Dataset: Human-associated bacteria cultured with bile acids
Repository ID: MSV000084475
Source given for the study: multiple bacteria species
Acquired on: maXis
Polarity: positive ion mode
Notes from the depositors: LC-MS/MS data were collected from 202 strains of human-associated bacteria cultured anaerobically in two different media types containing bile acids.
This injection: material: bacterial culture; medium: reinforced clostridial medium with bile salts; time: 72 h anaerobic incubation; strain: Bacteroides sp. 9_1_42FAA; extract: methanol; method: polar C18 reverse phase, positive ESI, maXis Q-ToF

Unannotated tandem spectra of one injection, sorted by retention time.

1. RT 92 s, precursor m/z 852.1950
mass/charge,RA (%)
86.096,13
145.045,2
185.163,3
187.098,2
229.156,100
230.158,11
231.169,47
232.175,8
279.133,2
522.170,3
603.261,3
622.030,17
623.017,2
644.020,2
759.342,2

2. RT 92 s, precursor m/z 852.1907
mass/charge,RA (%)
86.098,17
183.148,3
229.155,100
230.159,9
231.170,42
232.174,7
622.020,10

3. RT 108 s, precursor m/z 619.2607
mass/charge,RA (%)
125.991,8
204.973,4
217.084,4
245.078,13
267.943,4
287.946,5
289.946,5
290.927,4
309.949,4
329.956,5
331.954,10
333.946,4
351.962,9
352.944,4
353.958,4
393.971,24
413.978,16
415.975,17
455.987,23
457.985,8
475.994,28
477.990,43
478.983,4
496.003,5
540.007,100
541.011,9
558.017,27
559.022,4

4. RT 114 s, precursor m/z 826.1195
mass/charge,RA (%)
146.061,3
188.071,32
189.075,4
205.096,17
206.100,3
540.006,2
622.030,100
623.033,15
624.039,2

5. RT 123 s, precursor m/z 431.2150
mass/charge,RA (%)
84.043,26
84.079,19
86.097,10
110.072,13
111.073,12
113.072,11
118.067,10
129.102,12
139.085,12
143.077,18
145.061,12
146.061,16
157.095,16
159.093,15
159.111,25
170.062,11
183.111,17
184.065,12
185.053,11
188.071,100
189.079,10
193.100,11
199.098,13
205.099,21
228.138,10
230.128,11
270.109,11
351.143,12

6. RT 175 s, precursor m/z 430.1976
mass/charge,RA (%)
86.096,25
141.105,7
153.087,6
158.099,7
159.089,8
183.147,9
195.081,8
199.181,8
229.152,6
237.093,10
261.129,10
270.139,9
272.177,7
287.155,20
296.164,9
310.160,26
316.141,22
330.149,6
342.150,9
365.193,7
366.676,7
371.658,8
372.662,8
380.664,100
381.160,24
383.162,7
423.183,9
430.197,35

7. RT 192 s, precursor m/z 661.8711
mass/charge,RA (%)
86.097,22
116.069,7
209.096,14
214.087,8
216.101,6
242.151,10
245.113,100
246.117,13
280.161,7
296.192,8
297.189,9
298.172,9
299.179,6
342.186,14
355.165,15
369.253,9
395.266,7
397.247,24
407.280,6
427.267,6
455.235,7
455.279,6
457.256,6
478.299,8
486.273,6
487.555,6
496.307,15
583.324,31

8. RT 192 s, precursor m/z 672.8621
mass/charge,RA (%)
120.083,4
169.133,5
195.114,4
199.145,3
245.112,3
245.128,4
279.170,4
298.179,3
342.179,3
360.193,3
376.221,10
377.223,3
397.239,4
473.276,100
474.278,27
475.278,5

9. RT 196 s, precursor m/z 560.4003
mass/charge,RA (%)
84.082,13
110.069,11
120.081,15
121.077,13
136.081,12
183.113,14
186.091,18
195.116,11
204.893,14
227.085,11
251.123,11
254.077,12
277.088,12
281.017,16
298.144,15
301.089,11
342.186,17
344.186,15
371.061,14
394.450,18
448.227,13
455.268,12
457.210,14
461.286,17
461.728,14
488.247,12
547.204,13
560.392,100

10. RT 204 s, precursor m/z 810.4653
mass/charge,RA (%)
84.079,3
171.076,6
201.152,3
217.130,4
228.132,4
244.130,3
263.141,8
265.148,3
308.195,3
326.209,4
333.064,3
355.046,6
356.050,3
360.193,100
361.195,23
362.199,4
396.196,3
409.264,3
412.186,3
570.764,3
580.830,5
593.784,4
608.630,3
638.349,3
644.008,5
654.772,3
688.327,3
724.327,3

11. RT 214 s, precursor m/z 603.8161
mass/charge,RA (%)
93.045,11
114.093,12
129.107,11
143.111,16
181.093,11
184.108,12
195.113,10
213.126,100
227.106,10
245.132,13
269.175,12
278.145,11
281.109,12
327.221,10
329.170,11
343.689,13
392.251,10
401.205,12
420.239,12
429.138,10
436.901,10
488.958,15
494.198,11
500.309,12
508.251,14
527.662,14
542.196,11
560.293,14

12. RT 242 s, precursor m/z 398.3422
mass/charge,RA (%)
115.957,8
116.971,10
133.972,9
140.973,7
151.981,7
171.121,7
191.120,7
193.095,7
198.932,8
204.038,5
206.977,8
215.181,10
229.037,7
268.895,6
272.975,8
274.966,16
281.011,8
287.156,7
292.079,5
311.943,8
329.992,9
335.095,5
342.229,7
367.971,8
373.957,8
388.019,8
396.323,9
398.345,100

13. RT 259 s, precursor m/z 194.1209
mass/charge,RA (%)
79.056,8
85.063,5
95.049,7
97.007,6
105.044,6
107.049,100
112.027,4
123.117,4
125.071,6
129.022,6
135.043,100
136.040,5
136.931,6
137.049,6
147.096,5
188.921,5
194.121,15

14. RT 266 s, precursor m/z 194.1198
mass/charge,RA (%)
107.050,100
107.961,6
113.968,12
135.045,94
136.050,8
136.931,7
144.925,5
149.057,10
152.114,7
186.963,9

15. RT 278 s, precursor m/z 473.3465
mass/charge,RA (%)
82.942,6
90.977,9
164.919,7
166.939,5
172.988,9
176.939,6
184.904,5
198.999,9
209.122,13
210.085,5
262.958,9
295.082,8
299.116,8
329.103,10
347.040,6
376.115,4
376.782,6
378.944,8
384.188,5
417.053,4
420.117,6
430.263,6
439.039,10
471.212,6
473.342,100

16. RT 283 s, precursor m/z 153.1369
mass/charge,RA (%)
91.060,95
96.079,100
96.104,56
106.990,78
110.061,58
117.937,51
125.111,78
134.104,66
145.054,73

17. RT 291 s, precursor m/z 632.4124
mass/charge,RA (%)
245.155,3
319.243,2
337.250,3
355.263,100
356.265,26
357.268,3
373.274,26
374.278,6
410.262,3
410.764,2
419.264,2
419.767,3
428.269,4
429.234,3
431.275,16
432.281,5
447.241,18
448.249,5
465.252,24
466.257,10
467.262,3
483.264,7

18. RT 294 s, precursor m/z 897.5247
mass/charge,RA (%)
80.949,4
431.275,11
432.278,3
448.237,3
453.259,11
454.264,5
471.272,2
489.235,100
490.238,22
491.233,22
492.231,6
822.230,2
855.538,2
861.537,3
862.544,3

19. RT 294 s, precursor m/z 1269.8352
mass/charge,RA (%)
86.099,3
120.082,3
431.269,2
435.259,2
453.259,23
455.250,2
459.232,2
767.259,3
787.496,3
826.563,2
855.550,4
856.531,6
857.534,7
858.529,3
861.544,100
862.551,42
863.546,12
864.556,5
873.158,2
877.522,3
879.548,4
964.715,2
1104.965,3
1214.094,3
1226.786,2
1267.544,2

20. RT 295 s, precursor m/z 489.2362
mass/charge,RA (%)
80.948,63
82.946,16
145.897,10
175.150,11
199.144,13
211.146,11
213.163,16
243.201,8
254.216,10
355.269,12
393.211,19
407.238,10
429.220,11
430.232,10
431.274,65
432.274,25
433.233,29
434.245,10
447.241,64
449.290,13
451.210,12
453.263,52
456.741,8
465.253,100
466.254,13
483.268,13
487.318,17
489.230,20

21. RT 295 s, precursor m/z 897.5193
mass/charge,RA (%)
128.949,3
136.074,3
233.204,5
431.277,18
453.262,17
454.233,5
454.265,8
465.254,5
476.227,4
487.976,3
489.232,100
489.315,4
490.240,52
491.231,34
492.239,5
511.216,3
576.990,4
659.383,4
659.696,4
662.878,4
663.376,3
665.891,6
692.335,3
735.378,4
855.490,4
855.528,3
856.531,5
857.527,4

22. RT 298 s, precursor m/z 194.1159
mass/charge,RA (%)
79.052,8
95.052,8
106.075,10
106.960,9
107.048,61
108.003,5
108.056,10
110.098,6
133.101,6
135.044,100
136.049,8
137.173,7
170.909,9
192.174,4
194.120,16

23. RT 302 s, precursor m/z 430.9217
mass/charge,RA (%)
90.975,64
107.089,56
128.955,100
136.918,55
156.087,74
158.962,86
182.909,80
192.937,47
200.084,30
213.889,53
214.912,53
225.162,50
232.926,64
239.944,50
285.054,77
288.925,45
291.050,59
363.876,55
411.216,42
412.255,65
429.255,68
429.300,36

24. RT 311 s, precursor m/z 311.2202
mass/charge,RA (%)
84.079,7
84.961,11
94.073,7
114.913,5
116.001,8
143.988,6
145.103,8
151.117,7
186.920,6
211.115,6
225.994,7
237.110,6
248.902,4
251.205,7
266.125,7
275.100,9
294.081,4
303.147,5
311.219,100

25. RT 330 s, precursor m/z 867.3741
mass/charge,RA (%)
116.043,7
129.101,7
148.079,7
157.082,7
158.964,6
212.090,6
256.966,5
293.122,7
320.885,9
348.879,9
353.182,6
434.908,6
437.207,7
439.161,12
453.170,100
454.164,39
455.166,15
456.170,10
462.994,7
466.166,5
472.853,9
480.808,7
546.746,6
598.886,6
616.816,7
694.852,5
731.821,7
859.302,13

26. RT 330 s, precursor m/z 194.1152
mass/charge,RA (%)
77.037,9
83.931,9
85.945,11
96.940,6
98.061,5
105.072,8
107.049,54
108.053,14
124.111,8
135.045,100
136.047,8
136.916,8
137.054,5
139.993,10
149.055,10
150.054,9
154.964,8
174.098,7
187.023,6
194.118,8

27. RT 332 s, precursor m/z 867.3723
mass/charge,RA (%)
164.932,2
181.096,3
254.051,3
354.143,2
420.000,2
437.191,9
438.197,5
440.781,3
446.832,2
452.144,2
453.170,100
453.220,3
454.168,19
455.166,14
456.167,3
457.160,2
580.796,3
625.215,2
649.677,2
654.812,2
789.071,3

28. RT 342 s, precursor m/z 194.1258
mass/charge,RA (%)
107.049,74
112.117,10
135.044,100
141.141,22
149.082,6
153.068,5

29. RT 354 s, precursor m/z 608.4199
mass/charge,RA (%)
135.117,3
147.114,3
175.148,2
195.138,2
215.183,2
243.214,4
247.168,2
275.204,2
321.258,3
339.266,2
340.283,3
357.279,100
358.282,34
359.283,5
394.259,3
403.271,8
412.272,5
412.781,5
413.234,3
421.783,2
431.246,14
432.252,2
449.258,20
450.259,8
467.265,12
468.272,5
608.426,3

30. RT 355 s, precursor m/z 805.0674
mass/charge,RA (%)
415.282,100
416.286,22
417.289,3
433.293,16
434.297,3
608.420,2

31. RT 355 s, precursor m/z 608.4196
mass/charge,RA (%)
121.103,3
149.130,3
161.134,2
175.145,2
195.139,3
215.179,3
243.211,3
275.203,5
321.251,3
339.269,7
357.280,100
358.285,38
359.288,5
394.267,7
403.266,4
412.272,2
412.775,3
415.271,2
421.275,6
431.249,11
432.249,5
449.259,29
450.267,5
451.263,3
467.268,13
468.272,4

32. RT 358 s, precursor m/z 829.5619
mass/charge,RA (%)
83.087,3
90.979,2
217.123,3
237.163,2
322.269,2
358.278,2
415.282,7
431.236,2
432.254,3
434.135,2
434.285,2
435.251,3
437.193,12
437.264,100
438.200,10
438.269,46
450.257,2
455.271,3
456.284,6
468.270,2
505.252,3
616.325,3
619.911,2
629.006,2
751.134,3
757.505,3
773.536,2
825.542,4

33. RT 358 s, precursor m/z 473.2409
mass/charge,RA (%)
80.948,100
82.945,28
103.020,9
183.114,6
217.164,7
233.224,6
277.040,6
310.041,5
319.118,5
348.886,7
363.181,5
387.697,5
393.252,7
395.231,14
413.238,22
415.279,15
416.290,10
431.249,41
432.247,9
433.244,5
437.110,5
437.222,5
437.264,41
438.253,17
440.090,6
449.262,21
450.252,5
467.274,10

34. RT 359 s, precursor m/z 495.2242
mass/charge,RA (%)
90.974,9
103.051,7
106.074,7
107.907,8
149.131,6
161.133,8
235.050,6
247.087,5
269.043,5
278.141,5
293.174,9
300.111,5
338.134,5
357.273,6
377.259,9
401.132,7
409.978,7
411.179,7
413.235,4
415.277,5
432.256,4
433.240,12
437.262,100
438.274,15
449.261,18
450.271,5
467.278,14
495.218,7

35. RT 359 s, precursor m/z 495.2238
mass/charge,RA (%)
93.072,6
95.083,5
142.120,5
158.962,6
175.144,5
229.196,6
280.951,5
284.907,5
357.278,4
358.289,6
374.134,6
379.253,7
397.185,7
407.025,5
419.207,5
419.256,5
420.254,4
429.237,7
431.243,17
437.185,7
437.262,100
438.262,11
441.940,4
444.224,5
449.261,9
450.264,7
454.961,5
465.260,5

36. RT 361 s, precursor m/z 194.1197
mass/charge,RA (%)
79.051,5
91.051,4
97.988,4
107.047,42
108.049,5
135.043,100
136.048,12

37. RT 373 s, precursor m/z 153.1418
mass/charge,RA (%)
83.063,13
85.031,7
96.081,19
98.085,8
124.111,5
125.106,28
153.139,100

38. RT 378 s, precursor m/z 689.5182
mass/charge,RA (%)
90.978,20
128.953,27
138.940,8
212.042,8
212.952,9
226.952,23
264.920,8
278.913,13
279.036,9
323.008,11
336.840,12
348.004,8
362.927,13
371.064,7
433.046,7
455.275,11
468.881,8
471.325,8
485.118,10
488.146,9
568.041,10
601.111,8
606.907,7
627.221,8
627.678,5
689.517,100

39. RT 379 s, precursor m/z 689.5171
mass/charge,RA (%)
90.979,7
144.989,7
158.965,10
165.088,6
184.886,6
215.142,8
216.924,5
226.957,11
236.860,6
278.915,5
300.898,6
301.176,5
337.060,9
342.890,8
347.103,5
351.005,5
351.175,8
353.102,6
353.266,5
392.933,6
442.883,5
462.900,5
527.106,5
530.130,12
539.202,7
574.827,6
631.147,6
689.522,100

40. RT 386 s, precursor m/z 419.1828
mass/charge,RA (%)
90.973,6
106.956,5
111.002,8
146.981,7
221.056,5
222.983,8
318.149,5
320.864,7
321.146,12
333.287,6
381.900,5
416.282,6
419.182,100

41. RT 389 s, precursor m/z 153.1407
mass/charge,RA (%)
80.042,5
94.056,6
96.083,15
97.076,11
98.064,4
107.067,8
125.102,7
127.076,6
153.139,100

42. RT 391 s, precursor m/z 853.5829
mass/charge,RA (%)
107.047,12
108.087,14
140.063,10
203.065,10
228.138,11
238.933,14
242.935,12
302.981,13
310.926,18
346.785,10
377.257,12
378.915,22
379.835,9
427.973,9
446.817,17
446.901,14
447.032,13
474.742,13
508.845,10
514.910,12
537.290,9
647.852,11
648.957,14
668.552,10
670.624,13
748.729,9
832.812,10
853.593,100

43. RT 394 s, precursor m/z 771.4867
mass/charge,RA (%)
117.091,9
128.953,20
158.968,17
184.073,9
184.889,20
200.954,20
216.925,9
226.951,100
227.960,10
278.982,9
291.908,9
294.862,9
301.209,9
302.140,11
362.936,21
406.889,9
406.943,9
430.848,9
430.923,15
437.201,16
506.799,10
591.858,11
622.094,13
716.518,10
725.850,9
736.106,9
769.423,9
771.484,67

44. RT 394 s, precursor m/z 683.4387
mass/charge,RA (%)
109.102,7
170.966,6
179.104,7
180.985,10
216.927,11
226.954,15
239.087,6
242.941,10
285.004,6
286.006,5
307.047,6
331.219,6
337.280,6
346.773,8
355.074,6
361.035,9
362.930,5
385.791,6
396.030,5
431.854,6
444.019,6
451.209,6
505.350,6
510.325,6
551.001,5
650.420,6
681.496,7
683.436,100

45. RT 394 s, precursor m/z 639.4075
mass/charge,RA (%)
162.913,16
171.062,9
184.072,8
200.952,11
226.954,32
227.882,9
264.924,5
284.848,6
284.933,7
301.146,5
303.197,5
311.307,10
334.992,8
347.179,5
347.804,8
378.920,6
385.205,7
386.772,9
405.852,8
425.732,8
437.273,6
523.483,8
581.219,6
596.981,6
636.308,5
639.409,100

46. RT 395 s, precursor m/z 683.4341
mass/charge,RA (%)
91.970,4
128.952,4
135.006,3
200.955,5
216.922,8
218.911,4
242.943,3
256.890,4
266.015,5
294.923,5
299.061,4
315.210,4
317.209,4
324.187,5
331.182,5
345.237,9
347.796,4
355.069,5
356.081,3
362.857,5
391.162,4
411.085,4
466.721,4
551.287,4
597.318,4
604.113,4
681.406,5
683.434,100

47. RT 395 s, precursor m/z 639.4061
mass/charge,RA (%)
158.966,7
174.941,7
197.063,5
199.097,7
215.096,6
216.926,5
226.116,5
226.957,10
233.005,7
260.851,5
280.866,5
283.258,9
301.049,5
301.178,5
310.833,5
336.924,6
344.816,4
346.792,5
347.792,4
352.804,6
359.115,4
360.332,12
571.318,7
573.260,6
591.237,5
636.445,9
637.142,5
639.411,100

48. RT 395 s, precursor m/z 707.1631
mass/charge,RA (%)
83.087,6
90.977,8
113.074,8
158.962,6
185.888,5
200.950,12
232.914,6
254.910,8
292.906,4
294.939,6
295.872,5
336.927,8
347.789,5
416.793,6
437.865,6
561.343,5
568.515,9
598.912,6
598.973,5
601.113,5
612.304,4
637.110,8
640.418,5
643.414,6
668.945,6
701.864,6
705.522,5
707.165,100

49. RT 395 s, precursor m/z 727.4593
mass/charge,RA (%)
120.055,10
120.964,8
158.963,13
216.926,9
250.880,5
252.881,16
255.068,9
320.872,15
346.122,5
346.795,4
387.239,9
388.856,11
389.848,6
390.871,9
421.284,6
431.084,6
438.150,8
450.057,6
453.126,5
455.209,5
474.734,7
476.201,6
477.207,7
520.989,10
547.962,6
658.314,5
662.956,5
727.457,100

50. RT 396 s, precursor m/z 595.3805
mass/charge,RA (%)
90.981,4
138.135,4
161.030,4
165.084,4
178.123,3
184.883,10
185.891,7
200.956,6
224.879,4
252.879,8
253.879,3
254.885,3
259.162,3
279.195,5
284.847,3
299.128,4
310.931,3
320.862,9
326.195,5
329.286,3
346.784,4
357.143,4
437.197,3
497.307,4
562.881,3
589.764,4
592.390,3
595.379,100

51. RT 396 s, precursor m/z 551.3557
mass/charge,RA (%)
90.976,5
127.039,9
156.081,7
171.064,6
184.892,11
195.178,5
277.911,9
284.813,5
285.185,5
302.848,5
345.229,11
346.791,4
365.814,6
399.156,7
406.764,4
415.276,4
437.226,6
438.271,5
443.182,6
456.982,7
466.234,4
508.135,4
513.266,4
548.627,5
548.875,11
551.352,100
